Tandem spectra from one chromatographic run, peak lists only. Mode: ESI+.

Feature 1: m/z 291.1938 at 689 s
{221.232, 100}
{273.305, 35}
{207.191, 16}
{190.099, 10}
{169.160, 8}
{272.337, 8}
{221.848, 8}
{149.152, 5}
{234.188, 5}
{249.305, 4}

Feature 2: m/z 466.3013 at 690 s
{421.412, 100}
{422.392, 72}
{319.335, 27}
{320.353, 18}
{423.180, 6}
{337.321, 5}
{338.336, 3}

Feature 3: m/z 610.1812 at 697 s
{355.069, 100}
{285.009, 29}
{221.084, 25}
{299.061, 21}
{149.045, 17}
{239.094, 15}
{281.051, 12}
{415.036, 11}
{400.984, 10}
{418.994, 8}

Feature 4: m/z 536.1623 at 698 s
{299.061, 100}
{281.050, 56}
{149.044, 49}
{415.035, 44}
{344.975, 19}
{167.055, 16}
{359.027, 14}
{423.317, 12}
{221.083, 11}
{223.063, 9}

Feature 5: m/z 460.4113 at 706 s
{140.143, 100}
{404.476, 53}
{443.439, 42}
{442.542, 31}
{397.478, 18}
{322.327, 17}
{402.435, 15}
{415.378, 12}
{403.445, 10}
{350.133, 8}

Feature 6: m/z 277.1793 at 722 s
{155.106, 100}
{277.177, 62}
{149.059, 38}
{137.096, 29}
{95.085, 18}
{109.101, 14}
{221.117, 13}
{259.169, 10}
{149.096, 6}
{93.070, 6}

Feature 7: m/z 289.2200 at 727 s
{271.243, 100}
{149.142, 12}
{227.281, 12}
{231.230, 12}
{243.257, 11}
{167.158, 11}
{233.203, 8}
{219.181, 7}
{215.205, 6}
{272.313, 5}

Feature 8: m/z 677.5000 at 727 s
{677.506, 100}
{140.143, 92}
{474.391, 25}
{645.480, 14}
{538.370, 13}
{572.464, 7}
{565.381, 6}
{556.469, 5}
{643.500, 5}
{630.507, 4}

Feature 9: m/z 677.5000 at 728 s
{538.505, 100}
{565.610, 56}
{645.621, 20}
{572.607, 20}
{474.515, 19}
{668.638, 17}
{643.688, 17}
{630.612, 16}
{660.466, 7}
{556.740, 6}

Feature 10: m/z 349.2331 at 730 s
{331.307, 100}
{149.052, 27}
{332.310, 11}
{293.303, 11}
{233.193, 11}
{291.221, 9}
{321.262, 6}
{191.228, 6}
{249.291, 6}
{247.249, 5}

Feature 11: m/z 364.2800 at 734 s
{347.256, 100}
{149.059, 88}
{290.211, 49}
{154.121, 38}
{149.023, 34}
{253.118, 31}
{317.233, 31}
{335.168, 29}
{118.056, 29}
{251.906, 27}

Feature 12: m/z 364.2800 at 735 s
{346.410, 100}
{347.380, 79}
{345.418, 20}
{266.235, 10}
{195.191, 9}
{336.344, 8}
{305.315, 8}
{332.396, 6}
{318.279, 6}
{322.306, 6}

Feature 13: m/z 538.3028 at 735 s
{301.058, 100}
{299.061, 82}
{149.044, 78}
{417.033, 68}
{283.047, 58}
{281.050, 35}
{300.061, 33}
{346.973, 31}
{167.055, 23}
{361.025, 22}

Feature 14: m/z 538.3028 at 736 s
{521.369, 100}
{458.503, 70}
{505.292, 44}
{520.714, 27}
{529.366, 19}
{281.255, 10}
{459.114, 8}
{530.180, 8}
{283.256, 7}
{441.484, 5}

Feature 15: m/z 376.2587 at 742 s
{358.434, 100}
{293.269, 60}
{302.304, 27}
{359.359, 27}
{331.315, 19}
{316.377, 13}
{230.761, 13}
{320.312, 11}
{303.335, 11}
{318.305, 10}

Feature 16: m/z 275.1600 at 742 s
{275.163, 100}
{257.153, 4}
{229.158, 3}
{149.059, 2}
{219.101, 1}
{233.116, 1}
{257.190, 1}
{247.169, 1}
{153.091, 1}
{135.080, 1}

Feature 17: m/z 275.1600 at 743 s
{233.296, 100}
{205.230, 53}
{247.272, 47}
{215.224, 46}
{149.099, 28}
{243.297, 16}
{231.261, 16}
{203.255, 14}
{173.039, 10}
{165.080, 10}

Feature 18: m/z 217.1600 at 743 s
{199.256, 100}
{135.144, 48}
{189.241, 28}
{175.204, 25}
{173.148, 17}
{158.075, 15}
{155.194, 12}
{176.058, 11}
{147.167, 9}
{143.183, 4}

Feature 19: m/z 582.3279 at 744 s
{287.158, 100}
{564.341, 34}
{480.285, 22}
{509.323, 21}
{307.188, 18}
{498.295, 18}
{412.314, 14}
{100.112, 12}
{133.086, 12}
{288.163, 10}

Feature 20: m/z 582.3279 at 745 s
{502.514, 100}
{564.503, 89}
{565.516, 54}
{524.550, 31}
{563.722, 31}
{526.528, 26}
{307.200, 25}
{550.490, 24}
{547.470, 16}
{523.458, 15}

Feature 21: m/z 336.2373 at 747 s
{291.235, 100}
{318.259, 81}
{304.278, 80}
{265.262, 47}
{266.223, 36}
{319.328, 13}
{235.168, 12}
{300.210, 11}
{233.296, 7}
{218.069, 6}

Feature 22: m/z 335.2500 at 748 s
{335.255, 100}
{265.176, 89}
{233.150, 60}
{303.228, 48}
{119.085, 15}
{317.210, 11}
{195.098, 10}
{149.059, 9}
{223.129, 5}
{289.216, 5}

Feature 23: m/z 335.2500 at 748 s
{303.344, 100}
{265.293, 70}
{317.305, 64}
{233.262, 8}
{119.157, 5}
{299.356, 3}

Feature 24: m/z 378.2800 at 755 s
{361.412, 100}
{360.389, 86}
{333.338, 40}
{294.314, 18}
{320.100, 18}
{149.113, 12}
{346.300, 11}
{249.252, 11}
{322.306, 8}
{276.253, 8}

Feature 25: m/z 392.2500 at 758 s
{374.371, 100}
{308.278, 24}
{307.283, 24}
{289.257, 8}
{306.279, 7}
{290.244, 5}

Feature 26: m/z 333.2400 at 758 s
{315.339, 100}
{255.290, 26}
{273.330, 19}
{316.304, 9}
{277.336, 6}
{231.171, 5}
{221.251, 4}
{263.271, 4}
{123.092, 4}

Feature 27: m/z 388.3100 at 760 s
{371.435, 100}
{343.231, 67}
{163.138, 24}
{370.396, 15}
{325.344, 12}
{355.411, 8}
{352.429, 7}
{332.296, 6}
{300.278, 4}
{373.417, 4}

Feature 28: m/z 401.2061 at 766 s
{383.438, 100}
{365.371, 19}
{345.291, 18}
{356.419, 18}
{369.269, 15}
{355.430, 13}
{265.265, 12}
{384.464, 10}
{341.323, 9}
{344.379, 6}

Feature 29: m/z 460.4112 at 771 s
{348.403, 100}
{404.333, 19}
{140.169, 8}
{443.394, 8}
{347.406, 7}
{442.482, 6}
{349.388, 4}
{415.306, 4}
{397.336, 3}

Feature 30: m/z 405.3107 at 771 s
{170.163, 100}
{387.402, 60}
{169.203, 44}
{170.835, 16}
{349.306, 13}
{373.330, 13}
{332.380, 8}
{345.217, 6}
{265.315, 5}
{363.434, 5}

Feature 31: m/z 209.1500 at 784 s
{191.244, 100}
{149.137, 21}
{167.191, 14}
{135.132, 9}
{123.151, 9}
{139.181, 7}

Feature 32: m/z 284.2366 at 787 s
{265.296, 100}
{228.201, 79}
{224.254, 70}
{257.323, 36}
{227.267, 35}
{142.947, 24}
{241.297, 20}
{200.217, 19}
{206.224, 16}
{181.226, 15}

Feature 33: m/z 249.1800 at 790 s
{193.122, 100}
{178.094, 75}
{177.091, 34}
{230.162, 23}
{135.080, 21}
{175.112, 16}
{151.075, 15}
{179.097, 14}
{149.096, 13}
{204.146, 11}

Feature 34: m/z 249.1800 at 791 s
{193.176, 100}
{231.288, 93}
{230.258, 33}
{178.178, 27}
{192.168, 22}
{179.209, 20}
{203.242, 18}
{177.224, 17}
{193.777, 13}
{189.217, 12}

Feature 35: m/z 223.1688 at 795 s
{205.235, 100}
{177.163, 22}
{165.174, 15}
{163.179, 8}
{206.198, 6}
{121.110, 6}
{147.152, 6}
{140.165, 5}
{141.156, 4}
{135.160, 4}

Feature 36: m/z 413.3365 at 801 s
{356.157, 100}
{149.060, 21}
{355.150, 11}
{281.208, 8}
{357.163, 7}
{95.085, 6}
{329.166, 5}
{287.224, 5}
{109.102, 5}
{106.912, 5}

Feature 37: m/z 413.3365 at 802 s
{368.434, 100}
{367.430, 65}
{395.452, 62}
{356.393, 17}
{353.426, 16}
{357.289, 11}
{394.681, 8}
{369.426, 6}
{313.354, 6}
{273.272, 5}

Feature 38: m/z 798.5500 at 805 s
{133.085, 100}
{277.216, 41}
{233.189, 40}
{278.219, 37}
{234.193, 30}
{134.089, 26}
{121.064, 18}
{177.111, 18}
{279.222, 17}
{165.090, 17}

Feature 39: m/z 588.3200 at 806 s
{571.295, 100}
{135.080, 40}
{136.083, 23}
{286.151, 17}
{326.182, 14}
{327.185, 11}
{285.148, 10}
{287.154, 10}
{325.179, 8}
{133.064, 6}

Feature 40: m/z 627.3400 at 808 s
{515.610, 100}
{609.572, 98}
{595.534, 93}
{618.743, 90}
{569.685, 65}
{610.572, 63}
{527.733, 59}
{474.531, 54}
{526.908, 50}
{567.527, 41}

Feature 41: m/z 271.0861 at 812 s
{253.272, 100}
{215.219, 28}
{254.298, 25}
{243.290, 21}
{211.270, 13}
{201.010, 13}
{187.159, 8}
{171.215, 6}
{196.013, 6}
{186.004, 5}

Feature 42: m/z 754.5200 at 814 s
{133.086, 100}
{277.215, 44}
{278.219, 40}
{134.089, 27}
{233.190, 24}
{234.193, 23}
{177.112, 17}
{121.065, 17}
{147.080, 16}
{165.090, 16}

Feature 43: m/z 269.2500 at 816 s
{127.151, 100}
{137.169, 59}
{223.245, 34}
{234.071, 31}
{147.155, 20}
{149.160, 19}
{119.108, 15}
{252.307, 12}
{167.195, 8}
{241.301, 8}

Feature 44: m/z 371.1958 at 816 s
{195.036, 100}
{116.968, 20}
{149.059, 8}
{268.949, 7}
{310.995, 5}
{329.006, 4}
{221.116, 4}
{231.078, 3}
{271.124, 3}
{325.142, 3}

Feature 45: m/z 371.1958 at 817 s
{353.370, 100}
{315.363, 49}
{325.271, 43}
{329.123, 41}
{249.306, 27}
{311.228, 16}
{339.301, 15}
{355.176, 15}
{354.343, 11}
{195.252, 11}

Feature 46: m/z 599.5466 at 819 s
{486.691, 100}
{488.454, 32}
{581.641, 12}
{461.525, 10}
{567.600, 5}
{591.201, 5}
{582.512, 5}
{564.836, 4}
{570.563, 4}
{541.659, 3}

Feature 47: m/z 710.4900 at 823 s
{133.085, 100}
{278.219, 37}
{277.216, 36}
{233.189, 34}
{134.089, 31}
{234.193, 28}
{177.111, 24}
{165.090, 21}
{121.065, 20}
{279.221, 20}

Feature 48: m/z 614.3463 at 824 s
{140.143, 100}
{501.364, 76}
{329.111, 54}
{273.085, 43}
{502.367, 27}
{595.479, 22}
{357.067, 15}
{483.350, 13}
{474.350, 10}
{141.147, 10}

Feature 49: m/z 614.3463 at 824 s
{501.483, 100}
{502.500, 34}
{595.661, 23}
{596.643, 19}
{597.633, 16}
{604.996, 11}
{357.252, 10}
{605.780, 8}
{474.579, 8}
{358.251, 5}

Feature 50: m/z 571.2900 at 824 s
{135.080, 100}
{136.083, 51}
{326.182, 24}
{286.151, 24}
{285.147, 16}
{327.185, 15}
{325.178, 13}
{287.154, 11}
{173.095, 10}
{133.064, 8}

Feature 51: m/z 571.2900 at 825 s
{326.332, 100}
{286.268, 84}
{285.290, 70}
{325.323, 67}
{327.336, 62}
{328.348, 52}
{135.131, 50}
{266.258, 33}
{265.224, 25}
{136.154, 24}

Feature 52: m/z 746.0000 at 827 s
{133.086, 100}
{121.064, 32}
{247.205, 32}
{291.231, 25}
{147.080, 21}
{177.112, 19}
{165.090, 18}
{134.089, 15}
{248.209, 15}
{292.234, 13}

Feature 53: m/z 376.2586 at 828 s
{358.365, 100}
{359.354, 44}
{293.327, 35}
{213.186, 17}
{313.320, 17}
{357.412, 17}
{331.298, 16}
{302.355, 15}
{320.201, 14}
{341.307, 12}

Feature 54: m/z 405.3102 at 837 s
{170.178, 100}
{169.188, 33}
{387.438, 13}
{292.347, 7}
{155.130, 6}
{170.947, 4}
{187.231, 4}

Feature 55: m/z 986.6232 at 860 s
{103.039, 100}
{277.216, 20}
{233.189, 19}
{147.065, 8}
{121.064, 7}
{147.080, 7}
{133.086, 7}
{165.090, 6}

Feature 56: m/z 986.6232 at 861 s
{969.766, 100}
{277.269, 30}
{543.572, 11}
{857.628, 9}
{968.296, 8}
{279.193, 8}
{323.336, 7}
{299.308, 7}
{303.307, 7}
{499.404, 6}

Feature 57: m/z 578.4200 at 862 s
{133.085, 100}
{278.219, 51}
{277.216, 34}
{134.089, 33}
{121.064, 27}
{279.223, 26}
{165.091, 26}
{233.189, 23}
{234.192, 22}
{166.094, 15}

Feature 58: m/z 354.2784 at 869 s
{103.083, 100}
{175.169, 69}
{336.387, 61}
{337.305, 53}
{88.120, 52}
{296.366, 8}
{322.362, 4}
{298.355, 3}
{297.301, 3}

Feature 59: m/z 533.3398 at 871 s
{516.559, 100}
{515.530, 74}
{267.313, 73}
{211.169, 5}

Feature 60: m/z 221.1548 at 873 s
{165.186, 100}
{151.188, 75}
{164.202, 72}
{179.180, 34}
{147.079, 13}
{180.069, 8}
{119.096, 7}
{165.869, 7}
{162.070, 6}
{139.076, 6}

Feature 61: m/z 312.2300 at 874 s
{267.247, 100}
{276.229, 10}
{253.265, 8}
{280.267, 6}
{255.296, 6}
{193.955, 5}
{277.311, 5}
{254.248, 5}
{269.284, 4}
{248.248, 4}

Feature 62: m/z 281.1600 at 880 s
{150.026, 100}
{151.028, 89}
{95.085, 80}
{149.022, 79}
{109.101, 78}
{224.201, 71}
{123.117, 56}
{263.233, 46}
{225.067, 45}
{274.910, 44}

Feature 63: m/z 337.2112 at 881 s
{319.342, 100}
{301.320, 33}
{281.195, 17}
{309.239, 11}
{277.288, 9}
{235.276, 7}
{320.357, 6}
{209.215, 6}
{223.194, 6}
{193.225, 5}

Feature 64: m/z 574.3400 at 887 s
{140.143, 100}
{461.335, 69}
{574.333, 59}
{281.693, 55}
{148.818, 53}
{205.076, 52}
{104.107, 52}
{557.867, 46}
{506.595, 45}
{261.113, 43}

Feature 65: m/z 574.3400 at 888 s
{556.541, 100}
{461.517, 93}
{557.565, 74}
{462.537, 48}
{515.509, 43}
{514.510, 33}
{555.566, 30}
{542.586, 26}
{516.692, 25}
{460.686, 24}

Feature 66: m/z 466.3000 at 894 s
{408.248, 100}
{390.238, 19}
{289.165, 14}
{324.190, 5}
{306.180, 4}

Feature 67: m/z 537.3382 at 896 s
{520.343, 100}
{519.660, 49}
{504.276, 33}
{281.177, 12}
{282.125, 11}
{518.506, 5}
{424.378, 5}
{521.248, 4}
{479.416, 4}
{452.314, 4}

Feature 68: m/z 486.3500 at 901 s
{116.107, 100}
{123.117, 20}
{117.110, 8}
{142.122, 5}
{198.184, 4}
{140.143, 4}
{438.320, 3}

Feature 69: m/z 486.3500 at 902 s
{399.445, 100}
{469.473, 9}
{198.183, 4}
{441.440, 4}

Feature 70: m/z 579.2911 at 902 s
{301.274, 100}
{302.269, 96}
{182.183, 26}
{562.554, 13}
{563.488, 13}
{399.435, 8}
{561.576, 7}
{451.506, 6}
{571.085, 6}
{571.753, 6}

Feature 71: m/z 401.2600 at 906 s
{340.226, 100}
{201.077, 81}
{383.325, 71}
{199.073, 65}
{200.076, 52}
{384.255, 42}
{211.202, 41}
{263.712, 36}
{90.030, 36}
{176.808, 31}

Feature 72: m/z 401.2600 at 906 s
{300.316, 100}
{301.307, 95}
{299.305, 52}
{199.155, 16}
{200.169, 9}
{201.127, 8}
{383.420, 3}

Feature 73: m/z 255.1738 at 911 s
{195.196, 100}
{237.244, 61}
{227.241, 18}
{219.260, 15}
{236.273, 12}
{185.202, 7}
{238.161, 5}
{157.141, 4}
{139.122, 3}
{181.093, 3}

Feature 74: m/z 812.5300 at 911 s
{103.039, 100}
{207.998, 20}
{104.042, 17}
{233.189, 13}
{278.219, 12}
{277.216, 12}
{234.192, 8}
{147.065, 7}
{121.064, 6}
{105.043, 6}

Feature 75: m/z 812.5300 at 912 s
{795.747, 100}
{725.744, 31}
{278.288, 23}
{277.320, 22}
{627.807, 22}
{208.121, 22}
{605.720, 21}
{235.227, 21}
{683.503, 18}
{279.252, 15}

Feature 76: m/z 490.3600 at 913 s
{431.216, 100}
{104.107, 74}
{361.210, 54}
{133.086, 41}
{360.208, 32}
{473.338, 31}
{279.222, 26}
{165.090, 24}
{278.218, 21}
{134.089, 20}

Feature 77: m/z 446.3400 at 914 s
{317.185, 100}
{316.182, 58}
{429.309, 37}
{133.085, 28}
{165.091, 20}
{166.094, 14}
{134.089, 14}
{279.223, 13}
{315.179, 11}
{121.064, 9}

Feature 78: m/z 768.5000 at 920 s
{103.039, 100}
{104.042, 16}
{233.189, 13}
{234.193, 8}
{121.064, 8}
{277.216, 6}
{147.080, 6}
{105.043, 6}
{278.219, 5}
{165.090, 4}

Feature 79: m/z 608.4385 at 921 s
{210.255, 100}
{591.602, 40}
{590.502, 22}
{138.173, 18}
{548.499, 12}
{552.647, 12}
{550.699, 6}
{210.964, 5}
{545.585, 5}
{576.660, 4}

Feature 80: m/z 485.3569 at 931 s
{467.400, 100}
{425.476, 46}
{468.528, 40}
{427.500, 34}
{440.479, 19}
{426.353, 19}
{365.320, 11}
{397.435, 11}
{439.420, 10}
{424.462, 8}

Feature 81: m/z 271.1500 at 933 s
{121.065, 100}
{165.091, 45}
{133.086, 20}
{271.151, 9}
{209.117, 8}
{147.080, 7}
{93.070, 7}

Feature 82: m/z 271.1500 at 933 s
{165.172, 100}
{209.206, 50}
{177.169, 34}
{89.086, 29}
{133.127, 26}
{183.174, 17}
{253.289, 12}
{227.221, 10}
{121.117, 9}

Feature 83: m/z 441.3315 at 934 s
{423.475, 100}
{395.474, 23}
{424.480, 22}
{381.389, 21}
{377.467, 18}
{367.407, 18}
{422.497, 15}
{405.491, 12}
{321.389, 11}
{283.329, 9}

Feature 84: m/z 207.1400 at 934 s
{189.155, 100}
{151.133, 33}
{165.154, 28}
{137.169, 23}
{163.214, 20}
{123.154, 18}
{150.165, 13}
{190.046, 10}
{135.113, 10}
{136.136, 9}

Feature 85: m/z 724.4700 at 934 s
{103.039, 100}
{277.216, 15}
{278.219, 15}
{104.042, 15}
{233.189, 11}
{234.193, 9}
{147.065, 9}
{165.091, 7}
{121.064, 6}
{133.085, 5}

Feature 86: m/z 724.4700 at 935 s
{706.706, 100}
{278.341, 31}
{235.232, 31}
{594.534, 27}
{707.691, 27}
{279.285, 19}
{236.201, 15}
{593.551, 10}
{323.346, 10}
{280.279, 9}

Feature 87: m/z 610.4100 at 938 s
{593.562, 100}
{355.202, 15}

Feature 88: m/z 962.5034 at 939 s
{777.636, 100}
{493.432, 81}
{945.832, 34}
{227.214, 4}
{930.791, 4}
{494.246, 4}
{943.916, 4}
{944.728, 4}

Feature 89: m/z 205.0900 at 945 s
{149.150, 100}
{135.134, 59}
{187.175, 23}
{131.059, 10}
{170.174, 5}
{162.197, 5}

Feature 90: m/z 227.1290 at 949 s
{165.149, 100}
{209.251, 39}
{133.140, 35}
{89.103, 10}
{139.093, 9}
{191.232, 8}
{121.089, 8}
{183.152, 4}
{165.892, 4}
{163.196, 3}

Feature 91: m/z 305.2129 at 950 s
{165.189, 100}
{183.170, 51}
{287.313, 39}
{121.149, 38}
{149.150, 17}
{137.170, 7}
{183.833, 4}
{207.238, 4}
{288.252, 3}

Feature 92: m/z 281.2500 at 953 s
{263.285, 100}
{245.302, 27}
{223.277, 26}
{221.188, 16}
{225.230, 12}
{264.280, 11}
{207.227, 9}
{235.291, 9}
{181.213, 8}
{239.275, 7}

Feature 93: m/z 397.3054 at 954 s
{379.359, 100}
{337.349, 18}
{365.419, 15}
{208.218, 14}
{207.260, 10}
{257.283, 7}
{275.248, 6}
{341.354, 6}
{380.378, 5}
{134.986, 5}

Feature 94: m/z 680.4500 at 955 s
{103.039, 100}
{104.042, 18}
{278.219, 14}
{277.216, 13}
{233.190, 9}
{147.065, 8}
{234.193, 7}
{165.091, 7}
{121.064, 6}
{105.043, 5}

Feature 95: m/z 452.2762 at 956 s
{434.457, 100}
{312.154, 81}
{435.448, 25}
{317.330, 6}
{417.433, 3}

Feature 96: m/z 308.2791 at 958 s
{290.360, 100}
{224.155, 21}
{210.251, 12}
{137.134, 10}
{123.102, 8}
{150.166, 7}
{164.202, 7}
{170.085, 7}
{273.296, 7}
{153.006, 6}

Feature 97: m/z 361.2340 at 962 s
{343.357, 100}
{298.356, 27}
{301.097, 13}
{319.318, 12}
{305.375, 12}
{315.359, 11}
{303.320, 10}
{243.224, 10}
{109.112, 9}
{325.373, 9}

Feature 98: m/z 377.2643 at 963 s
{345.376, 100}
{359.412, 12}
{346.141, 3}

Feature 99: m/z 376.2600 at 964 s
{358.441, 100}
{293.355, 37}
{359.320, 32}
{302.311, 21}
{320.313, 17}
{341.295, 11}
{344.426, 10}
{252.222, 9}
{318.378, 9}
{316.326, 8}

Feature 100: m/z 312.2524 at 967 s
{183.160, 100}
{270.310, 4}

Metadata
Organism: Homo sapiens
Instrument: LTQ Orbitrap Velos
This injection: treatment: icMERS-CoV infection; method: lipidomics LC-MS/MS positive mode, HSS T3 column, LTQ Orbitrap Velos; time: 12 h; material: primary human airway epithelial cells
Project: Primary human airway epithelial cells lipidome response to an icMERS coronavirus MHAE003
